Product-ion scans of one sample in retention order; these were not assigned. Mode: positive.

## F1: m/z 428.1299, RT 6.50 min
90.057 10; 98.088 9; 105.031 21; 107.079 9; 110.107 9; 149.054 43; 154.121 9; 221.046 12; 245.037 17; 263.042 21; 271.071 100; 279.203 11; 315.226 10; 341.205 11; 357.248 14; 391.278 17; 405.032 10; 412.363 10

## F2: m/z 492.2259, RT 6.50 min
123.041 10; 149.057 16; 201.161 8; 208.066 8; 293.126 8; 317.166 7; 334.092 89; 337.103 10; 371.246 7; 459.131 7; 461.125 10; 463.311 7; 473.199 8; 475.109 24; 489.340 100; 489.422 8; 489.950 7; 490.341 58

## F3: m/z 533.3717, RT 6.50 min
124.075 4; 125.096 3; 147.079 3; 149.055 10; 165.127 3; 189.114 4; 201.016 5; 209.149 3; 251.124 4; 261.103 7; 271.019 4; 274.170 7; 337.096 12; 345.191 6; 408.051 3; 451.208 4; 531.365 24; 533.369 100

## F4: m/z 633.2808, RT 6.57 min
177.109 8; 233.074 8; 234.082 6; 317.204 6; 319.205 4; 320.137 7; 321.166 4; 321.203 4; 337.103 19; 353.103 7; 364.223 4; 365.132 4; 401.205 4; 425.258 6; 631.266 6; 631.310 5; 631.359 5; 633.282 100

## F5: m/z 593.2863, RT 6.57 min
107.044 19; 123.039 24; 187.109 36; 221.092 19; 233.075 19; 237.088 19; 261.113 21; 262.128 19; 263.140 26; 279.136 33; 295.136 21; 365.133 100; 366.141 28; 395.196 40; 409.217 31; 449.248 22; 559.283 95; 560.286 24

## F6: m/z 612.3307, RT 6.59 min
123.041 24; 163.071 12; 187.107 25; 211.067 11; 223.071 23; 237.090 13; 263.139 18; 277.126 21; 279.137 38; 281.153 16; 295.132 31; 297.138 14; 383.166 13; 395.196 25; 409.211 16; 559.284 100; 560.290 27; 577.293 13

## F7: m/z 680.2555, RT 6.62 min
337.102 52; 338.108 9; 365.134 100; 366.138 25; 367.143 3

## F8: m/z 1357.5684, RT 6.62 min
261.108 7; 327.286 4; 337.102 7; 353.108 4; 365.154 5; 397.178 4; 398.128 4; 635.346 4; 736.371 4; 975.500 5; 1123.092 4; 1217.554 4; 1218.593 4; 1352.603 4; 1353.575 4; 1354.579 5; 1354.648 7; 1357.572 100

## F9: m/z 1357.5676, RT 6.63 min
163.105 5; 337.103 12; 363.180 5; 365.143 3; 498.308 4; 605.239 3; 735.376 7; 796.420 5; 822.988 4; 1016.079 4; 1029.564 4; 1032.346 4; 1169.748 4; 1352.639 5; 1353.609 5; 1354.639 8; 1355.635 4; 1357.568 100

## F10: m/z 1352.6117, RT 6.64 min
337.107 58; 417.284 20; 676.244 20; 699.002 24; 735.393 19; 796.402 26; 855.407 46; 915.440 41; 916.435 34; 975.471 36; 976.487 19; 991.964 19; 1035.480 29; 1036.449 19; 1145.290 19; 1215.561 26; 1276.576 44; 1352.625 100

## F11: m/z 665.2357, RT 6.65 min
337.102 58; 338.105 9; 351.118 100; 352.122 14

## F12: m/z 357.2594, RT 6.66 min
91.051 8; 105.029 100; 123.039 7; 147.078 6; 147.112 7; 149.056 18; 163.075 25; 164.074 7; 177.090 17; 181.056 6; 194.026 6; 199.039 5; 212.074 5; 230.096 6; 293.228 7; 339.891 6; 355.279 6; 355.323 11

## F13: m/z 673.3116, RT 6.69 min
149.058 8; 163.071 17; 289.116 5; 290.119 2; 329.139 2; 337.106 2; 345.177 100; 346.181 14; 347.179 4; 351.119 23; 352.119 4

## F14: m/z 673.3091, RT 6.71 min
133.081 20; 149.056 17; 163.072 48; 175.093 6; 177.110 10; 178.118 6; 247.198 8; 289.124 6; 291.234 7; 333.202 6; 337.102 9; 343.229 5; 345.176 100; 346.184 6; 351.116 16; 365.129 8; 407.199 7; 495.263 6

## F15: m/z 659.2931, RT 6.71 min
121.063 13; 133.083 22; 149.057 47; 163.072 16; 163.109 8; 177.107 12; 247.202 15; 253.143 8; 331.185 10; 337.102 28; 338.111 13; 345.178 100; 346.178 10; 351.116 27; 365.131 17; 539.192 9; 575.275 19; 576.286 8

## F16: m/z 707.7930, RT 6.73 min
89.055 9; 133.082 58; 177.110 36; 209.116 7; 221.136 12; 247.202 18; 265.160 11; 291.228 18; 292.231 8; 309.183 7; 311.699 9; 327.196 8; 335.258 12; 337.102 16; 365.134 100; 366.140 32; 397.123 9; 407.207 7

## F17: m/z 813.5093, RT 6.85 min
89.056 12; 133.082 44; 175.092 11; 177.108 34; 210.113 10; 221.134 18; 232.126 10; 247.202 13; 254.140 9; 291.228 30; 311.200 9; 335.257 12; 802.013 12; 802.515 14; 810.530 65; 811.031 100; 811.533 42; 813.510 84

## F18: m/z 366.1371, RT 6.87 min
99.003 13; 105.029 59; 106.034 30; 116.994 9; 120.086 11; 133.081 9; 135.038 9; 143.083 8; 149.056 8; 153.052 9; 163.071 33; 197.005 11; 201.004 10; 215.028 11; 218.014 10; 231.182 12; 294.088 8; 366.136 100

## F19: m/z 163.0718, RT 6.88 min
77.033 33; 78.036 4; 81.037 4; 84.952 4; 91.049 5; 95.045 13; 105.029 100; 106.031 4; 128.061 6; 135.077 4

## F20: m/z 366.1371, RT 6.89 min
105.030 73; 105.063 25; 106.034 26; 137.090 17; 159.084 17; 160.991 16; 161.028 17; 163.072 9; 197.094 14; 202.014 13; 219.008 13; 226.062 10; 231.062 21; 233.225 11; 243.086 16; 308.076 13; 349.289 11; 366.134 100

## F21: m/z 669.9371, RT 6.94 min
89.055 23; 121.061 12; 131.065 17; 133.082 100; 165.087 20; 175.094 21; 177.109 65; 191.103 13; 209.115 13; 219.120 14; 221.135 28; 247.202 37; 273.220 16; 291.229 82; 292.232 16; 335.257 15; 353.214 16; 636.372 18

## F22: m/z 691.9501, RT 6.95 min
89.055 25; 121.061 18; 131.066 15; 133.082 82; 134.085 18; 165.087 22; 175.092 21; 177.108 100; 199.122 15; 221.136 19; 235.128 16; 247.204 39; 291.228 55; 292.232 16; 317.244 20; 335.253 25; 365.137 14; 658.385 23

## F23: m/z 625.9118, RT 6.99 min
89.055 25; 121.062 15; 133.082 100; 147.075 11; 165.088 16; 175.094 16; 177.110 63; 209.114 11; 219.119 13; 221.134 17; 247.204 31; 255.153 11; 265.162 11; 283.173 12; 291.227 75; 292.229 12; 592.350 29; 592.844 11

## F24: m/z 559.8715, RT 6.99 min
87.039 10; 89.054 32; 121.061 35; 131.066 17; 133.081 100; 147.076 20; 165.088 25; 175.100 11; 177.109 55; 178.113 10; 191.108 11; 221.136 16; 247.204 53; 265.160 13; 283.172 12; 291.228 58; 309.188 8; 451.227 10

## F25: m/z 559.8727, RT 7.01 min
89.057 14; 117.089 9; 121.060 26; 124.076 11; 133.082 100; 147.079 17; 149.090 11; 165.087 25; 175.095 16; 177.109 78; 209.112 14; 221.137 28; 247.202 53; 248.210 12; 265.164 10; 283.169 11; 291.230 60; 292.230 16

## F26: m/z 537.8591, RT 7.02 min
87.040 10; 89.055 26; 105.028 16; 121.061 54; 131.066 14; 133.083 100; 147.079 12; 149.091 10; 163.069 24; 165.087 42; 177.109 60; 209.113 21; 221.135 13; 247.202 72; 283.169 10; 291.229 58; 363.131 15; 451.226 14

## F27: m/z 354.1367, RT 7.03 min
105.029 100; 106.032 11; 163.072 48; 164.077 3; 199.041 11; 200.048 2; 203.053 2; 263.089 3; 281.101 7; 285.054 3; 303.067 10; 304.071 2; 325.090 7; 326.092 3; 341.084 2; 343.103 11; 344.101 4; 345.098 5

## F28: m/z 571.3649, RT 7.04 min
89.055 35; 121.061 24; 133.082 70; 147.077 17; 149.056 100; 150.060 17; 165.087 24; 177.109 93; 193.083 48; 209.113 19; 210.108 20; 221.136 22; 247.204 33; 291.230 91; 292.232 23; 365.131 22; 451.230 23; 495.255 26

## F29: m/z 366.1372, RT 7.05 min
105.029 59; 105.066 5; 106.034 19; 107.033 6; 109.061 6; 111.038 7; 163.073 15; 164.979 6; 175.143 7; 192.978 8; 215.020 15; 218.020 7; 220.010 5; 243.097 35; 259.039 7; 327.049 6; 347.153 5; 366.136 100

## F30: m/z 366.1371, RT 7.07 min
105.029 43; 106.033 8; 128.061 3; 163.071 5; 165.078 3; 182.994 3; 197.010 8; 199.012 2; 201.003 3; 204.148 2; 219.011 2; 243.098 21; 244.099 2; 255.042 3; 323.053 2; 364.225 2; 364.381 3; 366.137 100

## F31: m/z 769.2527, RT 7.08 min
105.029 4; 163.071 4; 323.082 3; 365.133 11; 366.137 3; 399.109 9; 400.115 2; 427.104 100; 428.109 23; 429.114 4; 445.115 38; 446.120 8

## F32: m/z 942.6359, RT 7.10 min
89.054 9; 133.081 37; 149.092 7; 163.073 6; 177.109 30; 211.128 6; 219.116 12; 247.200 17; 265.161 7; 291.230 33; 292.232 9; 309.186 7; 335.258 9; 365.133 6; 397.238 6; 925.604 18; 926.614 12; 942.636 100

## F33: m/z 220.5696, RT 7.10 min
81.028 5; 105.028 100; 146.967 5; 149.005 6; 160.986 15; 163.073 9; 178.999 36; 182.984 5; 183.998 9; 194.953 5; 197.010 56; 198.023 7; 199.041 8; 200.051 7; 211.019 4; 212.983 4; 215.020 99; 216.021 9

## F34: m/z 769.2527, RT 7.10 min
163.071 6; 291.228 2; 305.066 2; 305.243 3; 323.078 5; 365.135 11; 366.139 4; 381.100 3; 399.110 10; 427.104 100; 428.108 25; 429.110 6; 445.116 46; 446.119 11

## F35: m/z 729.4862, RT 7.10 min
89.054 23; 133.080 100; 163.073 19; 177.107 40; 209.117 19; 221.137 24; 261.219 20; 265.173 20; 305.249 50; 365.135 68; 381.106 20; 383.111 97; 384.108 75; 389.264 34; 720.972 25; 723.452 24; 727.456 88; 729.482 32

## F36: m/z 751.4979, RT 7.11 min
133.083 19; 134.086 6; 163.071 10; 177.109 8; 199.121 5; 221.136 7; 261.216 5; 265.171 4; 305.241 8; 365.130 7; 366.134 4; 411.127 100; 412.133 31; 413.133 14; 429.137 5; 743.500 6; 749.444 5; 749.500 17

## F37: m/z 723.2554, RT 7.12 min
133.083 3; 163.075 3; 177.106 2; 184.073 6; 247.207 2; 291.226 4; 365.133 4; 381.108 100; 382.110 21; 383.110 10; 721.432 2

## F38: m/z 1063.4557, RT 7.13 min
365.132 4; 721.306 100; 721.528 3; 721.632 2; 722.310 35; 723.309 13; 724.318 2; 725.307 3; 739.317 33; 740.318 17; 741.305 4; 1059.720 5; 1060.699 7

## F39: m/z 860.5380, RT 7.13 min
87.040 3; 122.063 3; 133.102 2; 163.071 7; 175.034 3; 177.111 3; 239.143 3; 255.150 3; 365.124 3; 366.149 3; 402.137 2; 480.240 3; 517.381 4; 519.322 3; 544.291 3; 856.611 4; 857.563 3; 860.539 100

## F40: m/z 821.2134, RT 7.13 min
133.083 6; 134.084 4; 163.073 11; 177.107 7; 305.248 5; 365.136 18; 366.137 7; 375.043 10; 376.043 4; 393.059 8; 479.073 36; 480.081 10; 481.077 4; 497.076 100; 498.082 24; 499.067 5; 817.506 8; 819.527 4

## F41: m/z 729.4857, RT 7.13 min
131.073 13; 133.083 13; 163.072 22; 175.096 16; 177.110 14; 265.161 11; 305.244 25; 365.131 46; 366.136 16; 383.105 27; 384.111 36; 384.213 13; 387.279 24; 389.262 22; 507.099 11; 720.972 12; 727.465 100; 729.487 24

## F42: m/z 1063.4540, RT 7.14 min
127.074 3; 365.129 5; 707.339 2; 708.310 2; 721.307 100; 721.548 3; 722.310 48; 723.309 16; 724.314 4; 725.299 3; 739.319 40; 740.323 15; 741.320 5; 1059.712 6; 1060.713 6; 1061.693 3; 1061.733 3

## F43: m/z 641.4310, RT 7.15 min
89.055 19; 133.080 68; 163.076 33; 165.090 12; 177.110 50; 265.161 18; 299.194 13; 301.209 13; 305.240 22; 306.247 16; 365.134 100; 366.141 30; 451.229 12; 575.285 11; 627.464 22; 633.914 11; 639.398 43; 641.423 15

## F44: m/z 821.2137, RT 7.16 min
133.081 15; 163.069 14; 235.139 6; 341.296 9; 351.219 6; 365.133 39; 366.140 16; 375.041 12; 477.315 7; 478.028 10; 478.706 8; 479.070 28; 480.074 8; 497.078 100; 498.083 28; 499.070 9; 817.502 24; 818.516 10

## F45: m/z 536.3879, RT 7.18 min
105.028 16; 133.082 22; 163.071 67; 164.074 6; 177.108 15; 221.140 5; 301.107 23; 362.124 100; 363.124 13; 364.120 6; 365.134 7; 381.100 6; 399.109 11; 503.134 39; 504.137 23; 505.142 6; 521.146 18; 522.144 12

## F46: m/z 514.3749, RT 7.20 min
89.055 29; 102.060 16; 105.030 21; 127.144 16; 133.082 100; 163.072 57; 175.093 16; 177.109 87; 178.113 19; 188.100 15; 221.132 20; 239.149 15; 283.173 25; 327.196 27; 362.125 20; 375.192 23; 495.391 16; 503.134 30

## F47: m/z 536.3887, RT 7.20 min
131.068 22; 133.082 100; 143.064 13; 144.073 15; 146.090 12; 163.074 34; 177.109 90; 221.135 22; 283.171 23; 301.106 31; 362.128 43; 365.127 12; 399.107 14; 400.103 12; 428.259 12; 503.143 23; 504.143 12; 521.150 14

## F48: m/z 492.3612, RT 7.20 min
89.055 9; 105.029 8; 113.127 9; 131.083 7; 133.082 100; 143.103 7; 175.088 11; 177.109 62; 195.121 9; 219.116 9; 221.137 24; 227.127 7; 239.148 11; 283.168 8; 289.157 7; 327.201 14; 365.131 11; 445.459 7

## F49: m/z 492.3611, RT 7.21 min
89.055 14; 90.057 10; 117.088 21; 131.067 21; 133.083 100; 146.090 15; 155.096 24; 165.084 12; 177.108 61; 195.121 14; 221.135 32; 265.152 11; 271.258 11; 289.159 11; 377.219 14; 384.236 11; 459.283 18; 489.312 10

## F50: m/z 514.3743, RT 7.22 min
89.053 36; 97.098 9; 111.111 12; 133.082 100; 155.094 10; 163.071 17; 173.073 16; 177.109 71; 221.135 26; 239.148 15; 283.174 12; 284.178 15; 289.161 15; 327.201 13; 362.128 32; 365.139 10; 495.386 26; 512.414 13

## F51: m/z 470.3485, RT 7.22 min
89.050 18; 99.113 15; 124.077 13; 133.081 100; 147.078 13; 155.095 15; 163.073 21; 177.110 69; 178.106 18; 195.113 14; 221.134 26; 283.169 55; 303.190 19; 319.687 15; 331.168 19; 333.187 17; 362.219 25; 411.125 17

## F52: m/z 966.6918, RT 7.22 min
99.115 8; 117.089 23; 131.065 22; 133.084 69; 159.099 10; 163.069 13; 175.090 12; 177.110 58; 183.207 11; 221.134 9; 271.263 26; 315.286 15; 316.290 8; 336.204 7; 353.216 11; 949.664 11; 950.697 9; 966.692 100

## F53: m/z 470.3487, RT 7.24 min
89.056 38; 131.068 15; 133.082 100; 134.094 9; 144.074 15; 155.098 13; 177.109 46; 195.046 8; 221.135 35; 239.136 9; 261.104 12; 283.169 16; 411.135 8; 413.292 8; 419.227 8; 459.269 13; 463.689 10; 464.823 8

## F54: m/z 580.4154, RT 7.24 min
89.054 28; 131.066 11; 133.083 85; 146.089 16; 177.108 100; 178.114 12; 221.135 37; 232.130 11; 239.145 23; 271.258 11; 283.172 24; 309.184 13; 315.289 16; 365.135 35; 366.144 11; 577.333 11; 578.324 11; 580.419 12

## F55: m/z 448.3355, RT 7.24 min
89.055 49; 90.057 19; 131.066 28; 133.083 83; 149.056 42; 177.107 100; 195.076 41; 207.131 29; 221.149 22; 239.106 25; 283.095 44; 284.093 22; 384.250 25; 415.276 19; 419.218 32; 428.275 25; 433.188 46; 445.228 20

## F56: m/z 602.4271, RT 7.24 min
89.054 5; 133.082 13; 177.108 15; 221.136 6; 239.145 3; 261.109 11; 283.172 3; 316.289 2; 365.133 100; 365.197 2; 366.136 19; 385.346 4; 435.219 2

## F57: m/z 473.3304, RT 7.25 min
89.055 13; 133.082 100; 134.083 13; 163.074 15; 166.090 13; 177.109 38; 178.110 16; 181.119 12; 221.131 23; 239.139 11; 283.173 15; 309.187 11; 331.169 10; 333.184 17; 397.158 11; 399.273 11; 419.228 12; 451.202 10

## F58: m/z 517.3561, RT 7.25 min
89.055 45; 105.031 12; 117.088 15; 133.080 100; 134.087 17; 163.073 15; 173.076 36; 177.108 77; 221.131 25; 239.144 10; 267.135 12; 276.245 10; 283.170 12; 327.201 17; 333.183 16; 365.137 13; 514.299 15; 515.376 60

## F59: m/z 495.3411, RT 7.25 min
89.055 37; 102.062 16; 133.083 87; 134.082 13; 175.092 20; 177.109 100; 177.165 12; 195.123 18; 221.134 29; 239.143 15; 241.213 40; 265.159 16; 283.172 17; 289.162 27; 333.191 14; 348.106 12; 365.134 13; 419.224 12

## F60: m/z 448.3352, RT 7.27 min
87.038 10; 89.053 13; 102.068 7; 105.068 7; 133.082 100; 144.074 6; 155.095 10; 177.112 32; 195.117 6; 210.111 6; 221.135 26; 283.091 9; 283.180 14; 289.158 11; 411.293 6; 419.218 6; 433.186 11; 446.288 7

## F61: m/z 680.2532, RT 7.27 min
243.095 2; 291.230 3; 337.101 35; 338.106 6; 365.134 100; 366.137 26; 367.139 3

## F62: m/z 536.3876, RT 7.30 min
89.054 53; 127.143 12; 133.082 100; 134.085 28; 175.093 15; 177.109 64; 183.207 18; 221.135 26; 243.148 18; 261.105 23; 265.162 13; 271.257 19; 283.172 17; 375.195 12; 419.222 15; 428.270 13; 436.768 15; 533.397 12

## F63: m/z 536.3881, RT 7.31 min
89.055 18; 113.127 11; 133.082 100; 134.084 16; 144.072 10; 177.109 55; 178.111 10; 188.101 8; 221.136 21; 232.129 10; 261.106 33; 265.162 9; 283.170 14; 289.163 9; 337.204 12; 353.211 9; 355.226 10; 371.215 8

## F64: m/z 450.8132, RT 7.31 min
90.058 10; 105.029 24; 113.130 12; 124.074 9; 133.082 58; 149.055 100; 163.073 41; 166.087 17; 177.110 44; 221.134 15; 233.073 12; 241.213 19; 289.156 31; 327.126 12; 333.183 11; 337.098 9; 419.228 10; 433.188 10

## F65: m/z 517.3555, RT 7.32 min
89.054 32; 131.065 12; 133.081 100; 144.075 17; 166.087 11; 175.092 14; 177.109 96; 178.112 18; 221.137 28; 239.145 17; 261.107 13; 283.173 23; 327.197 11; 333.181 23; 377.218 15; 419.225 19; 515.168 42; 515.368 100

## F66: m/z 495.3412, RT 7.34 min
89.056 17; 133.083 100; 135.115 10; 144.074 7; 155.095 6; 166.082 6; 177.109 59; 221.136 22; 227.230 7; 241.215 17; 265.158 7; 283.172 11; 289.159 13; 293.162 8; 309.191 8; 333.185 13; 377.214 11; 493.242 7

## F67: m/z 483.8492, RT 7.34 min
89.054 24; 113.121 11; 133.082 100; 177.111 44; 178.108 9; 183.207 13; 227.235 9; 239.146 22; 245.146 8; 247.213 13; 265.158 10; 283.175 47; 284.176 10; 291.228 11; 369.233 9; 385.181 9; 465.376 38; 482.293 10

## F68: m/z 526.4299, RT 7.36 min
89.055 44; 104.103 14; 111.112 17; 133.081 82; 149.055 25; 177.108 34; 184.070 100; 221.133 12; 233.073 15; 263.077 10; 283.168 21; 327.199 22; 328.200 19; 341.301 10; 494.807 12; 509.397 21; 510.401 11; 524.370 16

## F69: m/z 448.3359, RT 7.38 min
87.038 9; 89.055 36; 102.063 13; 133.081 100; 133.112 9; 149.058 7; 155.095 7; 175.093 6; 177.107 66; 178.110 6; 221.135 21; 239.143 7; 283.172 15; 289.164 12; 375.196 8; 419.225 8; 437.229 8; 445.342 9

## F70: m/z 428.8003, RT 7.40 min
89.054 55; 109.100 13; 133.082 100; 134.086 13; 177.107 65; 221.140 25; 239.144 19; 249.106 17; 289.160 16; 315.288 13; 324.323 23; 327.202 13; 333.190 23; 371.233 15; 393.215 12; 399.270 14; 415.270 15; 427.278 20

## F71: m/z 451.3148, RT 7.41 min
85.095 9; 89.055 35; 117.089 8; 133.082 100; 175.093 9; 177.109 54; 188.100 10; 221.135 33; 265.161 9; 283.174 14; 284.173 15; 289.158 29; 333.189 31; 347.170 9; 353.203 11; 377.214 25; 420.779 9; 437.236 17

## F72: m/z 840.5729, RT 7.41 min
91.058 1; 133.082 6; 134.087 1; 177.109 3; 266.159 1; 416.251 1; 419.285 1; 820.587 1; 836.630 3; 837.624 4; 840.571 100

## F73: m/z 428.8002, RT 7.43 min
89.054 42; 102.066 18; 133.082 100; 149.053 18; 177.108 21; 178.112 16; 207.050 15; 249.112 20; 265.157 14; 325.327 13; 333.187 36; 375.192 21; 393.201 14; 406.254 18; 411.359 14; 413.279 14; 427.247 17; 427.280 16

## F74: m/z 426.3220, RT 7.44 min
85.100 18; 89.055 48; 131.065 23; 133.083 100; 177.108 64; 183.076 14; 221.140 13; 239.150 17; 265.166 19; 283.169 15; 289.159 20; 301.143 18; 302.148 24; 324.329 20; 333.184 19; 377.205 20; 423.174 19; 424.181 70

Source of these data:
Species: Homo sapiens
Acquired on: maXis
Study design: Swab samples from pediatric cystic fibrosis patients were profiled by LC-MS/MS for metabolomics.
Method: maXis LC-MS/MS
Clinical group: pediatric cystic fibrosis
Title: Pediatric CF samples
MassIVE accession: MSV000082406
